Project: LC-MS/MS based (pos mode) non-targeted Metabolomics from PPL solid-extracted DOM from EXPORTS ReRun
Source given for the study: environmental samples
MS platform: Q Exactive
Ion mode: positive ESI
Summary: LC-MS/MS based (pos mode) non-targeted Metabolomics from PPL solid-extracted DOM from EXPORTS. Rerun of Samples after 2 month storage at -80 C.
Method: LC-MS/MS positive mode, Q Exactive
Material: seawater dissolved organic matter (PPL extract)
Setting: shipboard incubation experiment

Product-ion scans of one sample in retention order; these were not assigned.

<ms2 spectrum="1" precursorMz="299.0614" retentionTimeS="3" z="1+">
<MZ>91.0582 105.1271 136.9008 220.2437 268.9957 285.0284 299.0607</MZ>
<y>182 138 191 395 384 999 929</y>
</ms2>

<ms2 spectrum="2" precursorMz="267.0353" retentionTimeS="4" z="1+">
<MZ>73.0474 91.0579 115.0559 136.9755 222.8598 222.8803 229.0009 247.0107 252.9823 265.0199 267.0320</MZ>
<y>997 999 100 99 168 122 331 95 274 247 200</y>
</ms2>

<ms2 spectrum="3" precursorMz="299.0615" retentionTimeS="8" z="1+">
<MZ>73.0475 91.0577 135.9302 140.0759 159.9982 220.2375 268.9959 285.0280 299.0613</MZ>
<y>205 224 144 176 138 552 345 999 902</y>
</ms2>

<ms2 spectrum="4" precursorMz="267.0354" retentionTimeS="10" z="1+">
<MZ>57.0270 73.0474 91.0578 119.0725 198.8430 222.8598 222.8815 227.0215 229.0006 252.9834 265.0193 267.0331</MZ>
<y>93 999 958 98 94 197 137 122 363 373 209 231</y>
</ms2>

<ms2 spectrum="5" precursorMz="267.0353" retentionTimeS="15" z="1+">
<MZ>63.0346 73.0474 80.9982 91.0581 162.9832 225.0448 227.0226 229.0016 251.0032 252.9831 265.0212 267.0323</MZ>
<y>79 999 79 989 85 110 128 268 106 207 220 222</y>
</ms2>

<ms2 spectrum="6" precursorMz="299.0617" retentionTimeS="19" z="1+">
<MZ>73.0474 91.0577 131.9298 132.1735 149.9402 220.2403 257.8779 266.9969 281.0525 283.0297 299.0613</MZ>
<y>61 47 41 31 101 145 34 32 48 244 999</y>
</ms2>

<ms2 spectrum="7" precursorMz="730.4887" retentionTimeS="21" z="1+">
<MZ>74.0970 81.9352 147.1860 183.1622 185.1597 216.9872 292.2246 294.1781 294.2220 303.3296 327.6595 381.3704 403.2889</MZ>
<y>999 26 149 918 147 242 38 29 36 63 27 28 28</y>
</ms2>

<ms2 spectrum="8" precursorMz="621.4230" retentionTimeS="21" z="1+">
<MZ>74.0970 147.1856 183.1624 184.8643 185.1593 260.9339</MZ>
<y>999 75 466 21 131 23</y>
</ms2>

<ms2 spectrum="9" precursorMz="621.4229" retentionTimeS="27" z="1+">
<MZ>70.0915 74.0970 77.1117 89.9131 147.1853 183.1622 185.1587 303.3082 303.3400 479.9409</MZ>
<y>30 999 34 31 112 539 133 38 56 31</y>
</ms2>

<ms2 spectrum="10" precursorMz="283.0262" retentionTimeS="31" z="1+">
<MZ>186.0615 187.0623 190.9885 191.9892 200.9725 218.9836 219.9847 220.1830 220.9821 232.0152 242.0001 259.9646 260.0103 268.9778</MZ>
<y>55 55 109 29 75 999 181 23 21 174 25 61 147 29</y>
</ms2>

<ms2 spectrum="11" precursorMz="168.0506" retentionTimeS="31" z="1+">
<MZ>121.9931 140.0557 145.0097 158.0662 162.9939 163.0187 168.0502</MZ>
<y>20 85 35 999 116 35 25</y>
</ms2>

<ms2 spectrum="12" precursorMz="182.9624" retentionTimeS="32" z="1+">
<MZ>86.9932 98.9781 105.0036 113.9639 116.9885 126.9728 131.9745 134.9989 144.9832 153.0094 160.0818 162.9937 172.9780</MZ>
<y>25 67 25 42 176 36 24 545 115 345 34 999 101</y>
</ms2>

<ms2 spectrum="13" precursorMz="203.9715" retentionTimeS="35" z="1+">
<MZ>82.0143 83.0149 100.0248 101.0255 118.0351 119.0361 158.9888 165.9926 169.9967 175.9771 179.9815 180.9603 180.9819 193.9875 197.9917 198.9692 198.9925 203.9742</MZ>
<y>88 240 215 760 103 325 48 34 37 21 70 53 453 138 146 69 999 21</y>
</ms2>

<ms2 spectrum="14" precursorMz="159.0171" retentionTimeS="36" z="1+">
<MZ>58.9540 99.9803 117.9907 118.0350 136.0011 141.0063 154.0117 159.0166</MZ>
<y>103 201 777 25 999 25 154 46</y>
</ms2>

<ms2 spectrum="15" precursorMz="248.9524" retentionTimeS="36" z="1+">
<MZ>68.9831 80.9483 82.0143 82.9454 96.9222 100.0246 105.0035 110.0091 128.0193 130.0166 146.0299 148.0269 184.9105 202.9205 220.9311 225.9368 238.9410 243.9474</MZ>
<y>49 101 44 79 337 58 47 97 459 247 109 42 41 999 563 361 81 183</y>
</ms2>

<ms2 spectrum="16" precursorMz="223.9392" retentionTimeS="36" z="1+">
<MZ>68.9827 82.0141 86.9932 100.0247 105.0035 110.0091 128.0194 130.0168 146.0299 148.0272 182.9129 182.9570 190.9881 200.9233 200.9691 218.9339 218.9835 223.9392</MZ>
<y>83 60 133 75 70 107 788 151 194 39 51 41 85 999 23 666 220 237</y>
</ms2>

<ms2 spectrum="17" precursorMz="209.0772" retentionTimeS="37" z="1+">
<MZ>80.9484 82.9455 84.9602 86.9928 90.9771 140.0556 141.8571 158.0661 168.0513 176.0769 180.9599 186.0612 190.9444 204.0717 209.0763</MZ>
<y>705 687 27 49 74 69 25 520 48 332 200 999 64 260 25</y>
</ms2>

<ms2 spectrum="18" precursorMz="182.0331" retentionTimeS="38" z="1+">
<MZ>58.9541 99.9803 100.0248 102.0222 117.9907 120.0325 136.0011 141.0068 159.0171 163.9377</MZ>
<y>114 219 21 44 845 23 999 46 99 36</y>
</ms2>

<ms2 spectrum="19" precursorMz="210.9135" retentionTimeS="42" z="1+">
<MZ>57.0545 73.8756 80.9481 82.9454 89.0299 101.8997 128.0189 132.0715 160.0639 178.0750 182.9574 188.0587 193.1066 206.0686</MZ>
<y>51 56 139 999 85 53 96 244 206 118 89 294 67 82</y>
</ms2>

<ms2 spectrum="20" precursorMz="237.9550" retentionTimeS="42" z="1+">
<MZ>80.9484 82.9454 84.9603 110.0092 117.9905 118.9923 119.9881 128.0194 130.0168 136.0015 137.0025 137.9981 138.9998 146.0297 200.9233 218.9336 223.9388 232.9211</MZ>
<y>792 853 83 71 109 82 83 607 117 102 120 99 67 188 999 796 258 119</y>
</ms2>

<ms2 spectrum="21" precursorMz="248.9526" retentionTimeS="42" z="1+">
<MZ>68.9826 80.9484 82.9451 86.9932 96.9222 110.0087 128.0194 130.0167 146.0303 148.0269 180.8936 184.9078 202.9204 211.9523 220.9312 225.9362 238.9412 243.9476</MZ>
<y>57 268 95 61 695 78 599 327 143 63 70 61 999 99 859 492 69 246</y>
</ms2>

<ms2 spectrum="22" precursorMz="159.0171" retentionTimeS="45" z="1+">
<MZ>58.9540 99.9803 117.9907 136.0010 141.0060 154.0114 159.0167</MZ>
<y>120 176 761 999 21 60 55</y>
</ms2>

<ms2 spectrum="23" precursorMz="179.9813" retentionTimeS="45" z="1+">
<MZ>82.0143 100.0247 118.0351 156.9647 174.9754 179.9810</MZ>
<y>317 999 495 32 49 296</y>
</ms2>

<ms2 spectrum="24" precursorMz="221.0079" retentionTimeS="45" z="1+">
<MZ>64.0164 73.0472 80.9483 82.0143 91.0580 100.0247 118.0352 136.0454 179.9812 197.9917 202.9966 216.0030 221.0076</MZ>
<y>43 49 52 158 74 435 219 44 549 999 41 72 33</y>
</ms2>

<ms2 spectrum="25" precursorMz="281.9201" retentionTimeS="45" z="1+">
<MZ>64.0164 80.9483 82.9455 164.9216 166.9167 201.9300 210.9952</MZ>
<y>999 44 27 26 26 44 23</y>
</ms2>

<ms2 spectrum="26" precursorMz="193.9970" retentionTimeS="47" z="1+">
<MZ>58.9985 72.9375 73.0139 74.0969 82.0143 91.0242 96.9953 100.0248 109.0348 113.9639 118.0351 131.9742 149.0589 170.9804 176.1096 179.9810 181.9963 188.9917</MZ>
<y>32 64 24 62 335 54 81 999 24 178 452 130 32 40 37 425 27 129</y>
</ms2>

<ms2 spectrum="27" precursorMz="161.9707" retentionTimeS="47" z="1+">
<MZ>72.0450 73.0289 82.0143 100.0247 102.9030 116.0708 116.9719 117.9800 118.0351 120.9891 123.0409 138.9995</MZ>
<y>20 24 235 999 66 42 36 40 630 49 29 41</y>
</ms2>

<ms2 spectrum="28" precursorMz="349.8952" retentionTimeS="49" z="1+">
<MZ>60.0813 75.0451 83.0492 84.9212 86.0603 137.0705 332.1219 334.9037</MZ>
<y>463 489 493 442 573 999 750 576</y>
</ms2>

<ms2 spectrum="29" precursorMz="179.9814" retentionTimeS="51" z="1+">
<MZ>82.0143 100.0247 118.0351 156.9649 162.0909 174.9761 179.9812</MZ>
<y>312 999 495 35 37 63 305</y>
</ms2>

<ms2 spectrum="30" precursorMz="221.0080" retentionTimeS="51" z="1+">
<MZ>57.0342 64.0165 71.0497 73.0473 82.0144 91.0579 100.0248 118.0350 156.9657 175.1232 176.1069 179.9811 197.9707 197.9918 203.0822 203.1175 216.0035 221.0068</MZ>
<y>33 28 32 74 178 98 432 167 26 40 34 503 40 999 41 55 31 25</y>
</ms2>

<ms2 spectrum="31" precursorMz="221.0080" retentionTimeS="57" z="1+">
<MZ>73.0474 81.0706 82.0144 91.0581 100.0247 105.0703 118.0352 121.0645 136.0455 158.0619 175.0877 179.0818 179.9811 193.0982 197.9918 203.0818 203.1184 216.0031</MZ>
<y>84 38 187 128 418 29 217 27 28 27 49 44 540 50 999 57 122 52</y>
</ms2>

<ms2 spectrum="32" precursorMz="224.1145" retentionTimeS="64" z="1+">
<MZ>110.0968 128.0190 137.9641 152.0698 155.9748 156.9823 162.0912 177.9567 178.0860 200.9232 200.9721 206.0797 206.1179 206.1541 209.0908 218.9340 218.9831 224.1110</MZ>
<y>29 80 30 28 147 44 31 105 50 73 90 68 34 29 704 62 37 999</y>
</ms2>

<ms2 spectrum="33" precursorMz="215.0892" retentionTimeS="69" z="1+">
<MZ>50.0624 70.0657 74.0969 83.0494 128.0711 143.0417 155.0834 215.0892</MZ>
<y>32 56 121 49 43 35 37 999</y>
</ms2>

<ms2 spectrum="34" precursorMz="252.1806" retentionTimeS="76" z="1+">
<MZ>57.0706 74.0970 134.0962 148.0753 150.0907 152.0701 162.0915 178.0854 188.1066 192.1012 206.0817 206.1174 207.1115 222.7932 229.0013 234.0755 234.1124 234.1505</MZ>
<y>100 999 31 31 32 43 34 48 40 48 56 59 46 53 27 48 796 45</y>
</ms2>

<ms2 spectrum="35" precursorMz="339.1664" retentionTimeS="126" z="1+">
<MZ>74.0969 137.0710 153.0660 154.0977 164.0828 197.0560 209.0555 226.0823 236.0672 249.1709 250.1554 267.1814 277.1659 293.1603 295.1772 321.1059 321.1534 339.1643</MZ>
<y>61 85 114 103 46 49 165 756 48 66 49 191 180 60 55 60 133 999</y>
</ms2>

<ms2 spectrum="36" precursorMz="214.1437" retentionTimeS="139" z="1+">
<MZ>69.0706 86.0970 95.0495 100.0763 110.0603 111.0444 112.0761 128.0708 131.9300 140.0706 141.0008 149.9407 154.0863 168.1383 182.0811 186.1487 196.1333 214.1427</MZ>
<y>364 999 97 195 95 223 193 274 97 229 209 207 200 617 130 505 762 548</y>
</ms2>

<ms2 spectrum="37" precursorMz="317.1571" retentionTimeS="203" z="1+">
<MZ>74.0971 143.0853 157.1011 169.1010 171.1165 183.1170 185.0960 197.0956 201.0910 225.1271 227.1070 229.0854 229.1230 243.1012 271.0966 271.1326 299.1320 317.1548</MZ>
<y>132 81 97 88 99 96 83 102 77 83 78 77 82 93 89 154 88 999</y>
</ms2>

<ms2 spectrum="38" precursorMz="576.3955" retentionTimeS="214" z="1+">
<MZ>57.0706 74.0970 89.0601 109.9337</MZ>
<y>114 999 29 31</y>
</ms2>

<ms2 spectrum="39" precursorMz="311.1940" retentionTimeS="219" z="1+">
<MZ>74.0971 89.0604 119.0857 135.0808 145.1015 147.0805 159.0804 161.0961 163.0755 173.0962 175.1117 177.0910 191.1071 201.0908 205.0850 219.1005 247.0954 311.1956</MZ>
<y>168 116 123 117 114 120 142 134 113 192 118 170 128 145 153 162 152 999</y>
</ms2>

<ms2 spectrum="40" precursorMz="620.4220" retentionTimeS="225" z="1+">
<MZ>57.0706 74.0970 135.0818 303.3411 362.7826 490.9366 532.1617 589.7455</MZ>
<y>101 999 45 55 47 38 41 43</y>
</ms2>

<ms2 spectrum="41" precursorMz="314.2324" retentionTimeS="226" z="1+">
<MZ>57.0706 74.0970 96.0811 98.0966 114.0916 131.1181 138.0911 142.1224 156.1021 156.1384 170.1175 184.1332 224.1279 236.2008 241.1536 254.2120 296.2213 314.2354</MZ>
<y>40 259 101 59 490 52 65 41 160 333 47 485 49 111 55 96 68 999</y>
</ms2>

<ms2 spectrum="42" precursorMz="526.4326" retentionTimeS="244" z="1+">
<MZ>83.0860 100.1125 128.0707 139.0867 182.1539 209.1648 210.1488 226.1913 227.1751 228.1592 326.2802 336.2277 435.3329 453.3433</MZ>
<y>32 366 37 32 101 332 324 114 26 28 67 106 364 999</y>
</ms2>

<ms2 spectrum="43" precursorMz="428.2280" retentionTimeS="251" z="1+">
<MZ>57.0705 74.0970 114.0920 135.0803 157.1015 161.0960 175.1118 255.0996 259.0979 287.1272 301.1418 315.1254 329.1379 347.1088 347.1494 375.1445 393.1557</MZ>
<y>102 999 21 24 22 28 23 21 21 22 28 22 39 22 34 37 25</y>
</ms2>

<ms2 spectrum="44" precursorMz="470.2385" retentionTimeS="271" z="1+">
<MZ>57.0706 74.0970 81.0701 98.0967 100.1122 111.0440 116.1070 128.0704 182.1541 198.1493 210.1488 219.1454 219.1708 226.1441 228.1592 337.2131 355.2222 371.1468</MZ>
<y>113 999 37 41 46 27 21 22 74 88 166 34 27 89 36 40 23 22</y>
</ms2>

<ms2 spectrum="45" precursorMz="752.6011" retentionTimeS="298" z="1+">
<MZ>74.0973 82.9334 100.1125 128.0694 182.1545 209.1652 210.1487 219.0861 226.1919 303.3238 326.2797 336.2276 423.3277 661.4968 679.5098</MZ>
<y>79 61 450 74 135 431 460 220 55 84 61 80 61 276 999</y>
</ms2>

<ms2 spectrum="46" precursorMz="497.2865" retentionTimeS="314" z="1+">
<MZ>57.0705 74.0970 75.1004 83.0497 95.0860 99.0445 105.0708 109.0654 135.0807 149.0960 175.0755 189.0910 215.1045 229.1220 269.1169 303.3279 461.3097 497.2864</MZ>
<y>13 150 18 9 10 8 8 9 11 7 11 9 9 9 7 9 300 999</y>
</ms2>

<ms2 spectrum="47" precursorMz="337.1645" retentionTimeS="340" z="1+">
<MZ>119.0858 145.1013 157.1012 159.1167 161.0960 171.1161 173.0965 175.1116 203.1067 213.1276 217.1225 231.1388 245.1530 259.1328 273.1482 291.1593 319.1536 337.1628</MZ>
<y>206 226 232 209 182 244 225 199 194 200 240 281 347 183 344 196 260 999</y>
</ms2>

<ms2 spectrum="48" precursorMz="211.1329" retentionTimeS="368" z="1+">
<MZ>69.0702 71.0497 81.0703 95.0856 107.0853 109.1011 111.0444 123.0806 125.0962 127.0749 141.0904 151.1117 153.0910 165.1274 169.1011 183.1163 193.1217 211.1319</MZ>
<y>38 148 37 55 56 42 198 999 161 46 44 150 841 130 42 51 86 732</y>
</ms2>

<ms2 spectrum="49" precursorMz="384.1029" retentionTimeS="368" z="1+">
<MZ>57.0706 74.0970 100.0760 198.1484 303.1565 303.3349</MZ>
<y>117 999 28 27 25 30</y>
</ms2>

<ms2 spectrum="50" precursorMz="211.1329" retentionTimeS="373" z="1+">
<MZ>69.0704 71.0499 95.0859 107.0856 109.0650 111.0444 119.0856 123.0806 123.1170 125.0962 147.1168 151.1118 153.0910 165.1274 169.1007 175.1118 193.1222 211.1306</MZ>
<y>101 158 115 114 85 166 132 999 168 224 166 871 711 195 113 93 179 741</y>
</ms2>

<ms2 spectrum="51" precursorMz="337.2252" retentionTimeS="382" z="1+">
<MZ>57.0706 74.0970 107.0856 147.1168 157.1008 171.1165 173.0957 189.0905 189.1266 203.1060 204.1154 217.1221 227.1431 232.1097 245.1534 259.1331 273.1491 319.1542</MZ>
<y>120 999 49 47 50 46 43 46 43 47 106 47 43 222 60 59 55 53</y>
</ms2>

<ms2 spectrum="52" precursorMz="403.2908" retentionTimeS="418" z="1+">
<MZ>74.0970 79.0551 107.0857 121.1013 123.0801 133.1016 159.0807 171.1172 183.1626 217.1223 227.1076 241.1214 293.1507 303.3134 311.2000 325.1425 357.1659 367.1930</MZ>
<y>999 35 36 41 38 34 36 44 38 34 36 35 35 36 41 40 37 37</y>
</ms2>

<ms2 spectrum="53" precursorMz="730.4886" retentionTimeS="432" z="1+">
<MZ>74.0971 83.0199 147.1853 183.1622 185.1588 187.0340 191.9530 514.5292</MZ>
<y>999 32 104 854 115 32 37 34</y>
</ms2>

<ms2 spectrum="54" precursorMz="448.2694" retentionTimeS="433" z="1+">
<MZ>57.0706 74.0970 217.0349 217.0596 303.3397 317.9554</MZ>
<y>104 999 23 156 35 22</y>
</ms2>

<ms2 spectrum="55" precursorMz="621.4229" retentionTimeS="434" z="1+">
<MZ>74.0971 147.1855 183.1623 185.1591 187.7876 264.1354 303.3265 365.1025</MZ>
<y>999 87 475 87 36 35 55 38</y>
</ms2>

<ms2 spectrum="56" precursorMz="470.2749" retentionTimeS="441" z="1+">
<MZ>57.0707 57.0733 74.0970 149.0840 164.1778 218.0932</MZ>
<y>124 25 999 22 23 180</y>
</ms2>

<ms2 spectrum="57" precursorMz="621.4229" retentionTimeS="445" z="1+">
<MZ>74.0970 101.9703 147.1853 183.1620 185.1590 406.2877</MZ>
<y>999 23 79 395 96 28</y>
</ms2>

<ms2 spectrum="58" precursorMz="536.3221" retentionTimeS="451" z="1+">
<MZ>57.0706 74.0970 109.0649 119.0852 173.0997 303.3224 357.1450</MZ>
<y>114 999 26 23 21 20 20</y>
</ms2>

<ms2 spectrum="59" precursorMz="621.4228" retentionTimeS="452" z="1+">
<MZ>57.0704 74.0971 146.1420 147.1856 183.1622 185.1592 303.3269 340.3950 506.5468</MZ>
<y>27 999 23 96 403 107 44 27 33</y>
</ms2>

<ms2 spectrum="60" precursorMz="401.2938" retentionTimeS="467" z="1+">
<MZ>57.0704 74.0970 81.0704 93.0699 95.0863 107.0858 119.0859 123.0803 133.1014 135.0811 147.1860 149.0957 171.1172 183.1165 183.1623 197.0954 303.3429 383.1799</MZ>
<y>41 999 29 25 28 30 37 23 27 27 29 27 24 26 114 27 39 24</y>
</ms2>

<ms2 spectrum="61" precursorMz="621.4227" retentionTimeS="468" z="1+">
<MZ>57.0705 72.9769 74.0970 147.1853 172.9473 183.1623 185.1590 186.8660 391.8267 515.0030 517.0580</MZ>
<y>35 27 999 80 27 426 112 25 27 26 25</y>
</ms2>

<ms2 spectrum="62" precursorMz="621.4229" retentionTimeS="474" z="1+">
<MZ>57.0705 74.0971 147.1853 183.1625 185.1585 303.3339 349.4301 484.5237 587.2432</MZ>
<y>27 999 62 450 108 65 26 27 24</y>
</ms2>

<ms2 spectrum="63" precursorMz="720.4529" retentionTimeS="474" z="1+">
<MZ>57.0706 61.9904 68.9695 74.0971 180.1368 217.7879 291.7399 303.3460 494.4156</MZ>
<y>101 47 47 999 49 418 51 87 57</y>
</ms2>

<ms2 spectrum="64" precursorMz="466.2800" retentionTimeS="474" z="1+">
<MZ>57.0706 65.8970 67.0547 74.0971 165.0465 201.1596 232.9795 266.2472 303.3328 375.3004 381.2221 393.3101</MZ>
<y>104 29 26 999 25 25 25 151 62 201 28 242</y>
</ms2>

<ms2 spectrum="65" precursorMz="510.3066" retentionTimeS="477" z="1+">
<MZ>57.0706 74.0970 82.8701 183.1623 219.1720 303.3198</MZ>
<y>101 999 23 26 109 33</y>
</ms2>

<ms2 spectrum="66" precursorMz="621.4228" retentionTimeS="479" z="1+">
<MZ>57.0705 74.0970 133.8895 147.1861 183.1622 185.1597 218.0199 218.0457 303.3053 303.3397 350.7032 482.3083</MZ>
<y>28 999 24 79 459 101 149 52 32 46 29 26</y>
</ms2>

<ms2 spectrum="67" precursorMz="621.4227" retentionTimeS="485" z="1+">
<MZ>74.0970 75.1002 98.9317 134.9069 147.1851 183.1624 185.1591 218.2679 301.0678 303.3286 335.0005</MZ>
<y>999 36 24 25 111 487 98 50 26 35 24</y>
</ms2>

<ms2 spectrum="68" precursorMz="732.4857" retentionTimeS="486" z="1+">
<MZ>65.0925 74.0970 111.9575 120.9610 128.8927 147.1854 159.1384 183.1622 185.1590 235.0829 288.2669 292.2287 303.3356 394.3126</MZ>
<y>22 999 28 37 28 113 30 512 295 30 31 31 62 26</y>
</ms2>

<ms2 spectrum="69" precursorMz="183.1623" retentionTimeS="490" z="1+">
<MZ>56.9430 57.0705 72.9377 74.0970 74.9533 90.9483 95.0860 97.9690 102.9482 113.9640 114.9486 131.9743 132.9592 141.9587 154.9901 155.9749 159.9691 177.9565</MZ>
<y>123 45 208 456 30 82 31 98 47 999 33 486 65 113 49 157 255 78</y>
</ms2>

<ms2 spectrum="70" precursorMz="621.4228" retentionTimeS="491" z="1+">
<MZ>57.0704 64.9735 74.0970 106.8809 144.0127 147.1855 183.1622 185.1584 218.2439 218.2691 303.3178 498.3231 621.4172</MZ>
<y>40 31 999 29 33 51 388 86 53 158 33 29 206</y>
</ms2>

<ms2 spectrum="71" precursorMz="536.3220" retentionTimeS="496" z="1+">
<MZ>57.0707 74.0970 96.9978 218.1247 303.3310 344.0096 406.9651</MZ>
<y>101 999 23 183 39 31 29</y>
</ms2>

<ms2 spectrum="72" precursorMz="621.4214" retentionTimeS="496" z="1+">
<MZ>57.0705 57.9581 69.0448 74.0970 75.1001 147.1855 183.1623 185.1594 222.0370 621.4185</MZ>
<y>46 20 23 999 24 90 392 86 59 622</y>
</ms2>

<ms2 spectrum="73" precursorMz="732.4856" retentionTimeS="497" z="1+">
<MZ>74.0970 90.1094 147.1852 183.1623 185.1595 217.1765 218.0004 303.3051 303.3383</MZ>
<y>999 27 89 586 314 32 218 39 42</y>
</ms2>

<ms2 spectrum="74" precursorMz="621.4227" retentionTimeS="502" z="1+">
<MZ>74.0970 147.1856 183.1622 185.1586 303.3344 621.4168</MZ>
<y>999 95 455 69 23 112</y>
</ms2>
